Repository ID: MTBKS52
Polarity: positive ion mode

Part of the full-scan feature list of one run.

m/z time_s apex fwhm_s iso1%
412.766 1082 1.8e1 5 -
155.999 1083 2.1e1 3 -
114.968 1083 4.7e1 4 -
149.956 1083 4.2e1 4 -
184.984 1084 6.1e1 8 -
146.973 1084 2.3e1 7 -
443.803 1084 1.7e1 4 -
100.510 1084 2.4e1 4 -
112.966 1084 1.9e1 4 -
547.690 1084 8.1e0 4 -
607.624 1085 1.2e1 5 -
127.453 1085 1.2e1 5 -
139.968 1086 8.0e1 12 -
139.024 1086 1.4e1 9 -
309.832 1086 1.3e1 4 -
258.886 1087 7.1e1 4 -
350.873 1087 2.5e1 5 -
145.956 1087 2.3e1 3 -
654.661 1087 1.6e1 7 -
111.023 1088 7.2e1 13 -
357.844 1088 7.1e0 4 -
111.980 1088 5.9e1 4 -
171.995 1088 5.8e1 3 -
454.784 1088 8.1e0 5 -
236.946 1089 4.2e1 4 -
241.884 1089 1.6e1 4 -
455.765 1089 2.7e1 4 -
223.908 1090 3.1e1 5 -
130.013 1090 6.4e0 4 -
347.867 1090 1.4e1 7 -
126.971 1091 1.9e1 5 -
174.963 1092 9.8e0 4 -
159.968 1092 5.4e1 7 -
117.941 1092 2.5e1 3 -
166.446 1092 1.0e1 4 -
144.935 1093 9.1e0 5 -
146.934 1093 8.1e0 6 -
258.890 1094 6.2e1 6 -
158.002 1094 1.9e1 6 -
141.000 1094 1.3e1 4 -
180.988 1094 1.1e1 6 -
119.049 1094 6.1e0 6 -
404.818 1094 5.6e0 4 -
102.013 1095 9.1e0 2 -
225.896 1095 1.4e1 6 -
111.968 1096 2.4e1 3 -
100.933 1096 7.1e0 3 -
193.920 1097 8.7e1 6 -
165.452 1097 4.1e1 3 -
416.766 1097 6.3e0 4 -
131.978 1097 1.1e1 4 -
149.954 1098 2.7e1 5 -
336.852 1098 2.1e1 6 -
151.947 1098 1.3e1 4 -
371.774 1098 3.0e0 4 -
131.927 1098 1.3e1 5 -
117.926 1099 8.3e0 6 -
138.966 1099 3.0e0 2 -
119.055 1100 5.1e0 7 -
142.961 1100 6.7e1 4 -
275.891 1100 2.4e1 4 -
357.846 1101 6.1e0 4 -
165.064 1101 5.1e0 4 -
153.948 1101 1.6e1 7 -
151.955 1102 2.3e1 6 -
400.817 1102 6.1e0 3 -
258.889 1103 4.8e1 4 -
118.943 1103 1.7e1 4 -
111.968 1103 1.5e1 5 -
103.966 1103 6.5e0 5 -
290.895 1103 5.1e0 5 -
159.972 1103 3.8e1 3 -
144.979 1103 2.8e1 2 -
182.981 1104 8.8e1 6 -
234.947 1104 7.0e1 3 -
107.955 1104 6.1e0 5 -
201.016 1104 5.5e0 5 -
146.947 1104 1.7e1 4 -
200.975 1104 6.1e0 4 -
101.043 1105 1.2e1 7 -
155.984 1105 7.2e0 5 -
135.956 1106 1.4e1 4 -
111.021 1106 3.0e1 7 -
293.841 1107 1.1e1 3 -
118.946 1107 3.0e1 4 -
114.968 1107 2.1e1 5 -
185.948 1107 9.1e0 4 -
126.986 1108 4.1e0 5 -
312.833 1108 3.0e0 6 -
258.886 1109 4.1e1 7 -
182.983 1110 7.8e1 5 -
159.960 1110 3.0e1 3 -
193.922 1111 6.3e1 10 -
139.969 1111 5.0e1 4 -
154.966 1111 2.4e1 4 -
102.019 1111 8.1e0 6 -
408.783 1111 9.0e0 3 -
275.888 1112 1.3e1 5 -
142.964 1113 4.6e1 7 -
101.038 1113 9.1e0 4 -
